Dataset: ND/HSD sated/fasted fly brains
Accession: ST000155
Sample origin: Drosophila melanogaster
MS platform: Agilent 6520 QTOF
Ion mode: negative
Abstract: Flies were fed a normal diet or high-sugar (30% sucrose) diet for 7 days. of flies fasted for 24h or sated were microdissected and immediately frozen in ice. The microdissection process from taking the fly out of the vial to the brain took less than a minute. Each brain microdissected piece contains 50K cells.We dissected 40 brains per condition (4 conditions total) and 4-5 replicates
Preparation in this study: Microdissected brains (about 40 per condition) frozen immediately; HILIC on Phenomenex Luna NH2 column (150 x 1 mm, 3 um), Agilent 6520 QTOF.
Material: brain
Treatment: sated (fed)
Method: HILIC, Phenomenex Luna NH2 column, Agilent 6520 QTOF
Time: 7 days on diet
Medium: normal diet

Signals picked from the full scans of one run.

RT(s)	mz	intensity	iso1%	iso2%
552	247.043	1.7e3	-	-
552	798.526	8.7e2	44	-
552	254.955	8.0e2	-	-
552	848.495	7.3e2	48	-
552	256.234	7.2e2	-	-
553	699.495	2.2e3	45	-
553	826.494	1.9e3	43	40
554	701.509	7.8e2	-	-
555	845.490	6.7e2	-	-
556	844.474	9.2e2	66	-
556	807.989	6.9e2	-	-
558	697.478	1.7e3	-	-
558	171.139	1.2e3	-	-
558	181.071	1.0e3	-	-
560	774.533	1.4e3	50	-
560	281.249	9.6e2	-	-
560	293.176	6.8e2	-	-
561	156.947	9.1e2	-	-
561	210.914	8.5e2	-	-
562	235.180	1.4e3	-	-
562	775.529	7.7e2	-	-
562	354.853	6.5e2	-	-
565	842.458	1.2e3	47	-
565	174.055	7.0e2	-	-
566	695.463	1.9e3	43	-
566	764.536	9.3e2	-	-
568	771.507	1.0e3	-	-
568	413.209	7.1e2	-	-
569	771.497	8.6e2	-	-
569	279.231	8.5e2	-	-
569	671.462	7.1e2	-	-
569	415.223	6.8e2	-	-
570	796.446	1.1e3	57	-
570	838.433	1.1e3	49	-
570	840.442	1.0e3	-	-
571	171.138	1.6e3	-	-
571	691.434	1.6e3	53	-
571	227.203	1.4e3	-	-
571	121.029	9.9e2	-	-
571	694.451	9.5e2	-	-
